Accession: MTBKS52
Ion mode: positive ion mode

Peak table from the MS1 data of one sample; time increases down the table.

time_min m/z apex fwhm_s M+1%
0.11 145.938 2.6e1 5 -
0.15 135.955 1.7e1 4 -
0.23 102.017 1.5e1 7 -
0.27 113.967 5.2e1 5 -
0.29 117.939 2.7e1 7 -
0.31 143.964 2.1e1 4 -
0.36 186.953 3.1e1 18 -
0.38 142.964 1.6e1 6 -
0.41 139.967 1.5e1 3 -
0.41 145.929 2.2e1 6 -
0.43 158.964 6.2e1 6 -
0.45 117.939 2.8e1 15 -
0.47 158.002 1.9e1 7 -
0.48 118.949 1.6e1 9 -
0.52 145.935 2.7e1 11 -
0.52 158.008 1.8e1 4 -
0.54 130.973 4.7e1 5 -
0.61 158.964 6.7e1 9 -
0.61 143.964 1.9e1 6 -
0.65 130.970 4.8e1 7 -
0.68 146.166 5.2e1 5 -
0.69 105.010 3.5e1 4 -
0.70 528.846 7.5e1 3 -
0.70 386.905 7.0e1 3 -
0.70 869.760 5.2e1 3 -
0.70 133.001 3.3e1 5 -
0.70 116.992 3.2e1 4 -
0.70 927.739 2.3e1 5 -
0.70 145.947 1.9e1 4 -
0.71 525.872 8.1e1 3 -
0.71 610.843 7.5e1 3 -
0.71 614.836 6.8e1 3 -
0.71 411.905 6.5e1 3 -
0.71 529.840 5.5e1 3 -
0.71 584.854 5.5e1 3 -
0.71 442.851 5.5e1 4 -
0.71 784.762 5.4e1 3 -
0.71 226.982 5.0e1 4 -
0.71 499.858 4.7e1 4 -
0.71 868.769 4.6e1 3 -
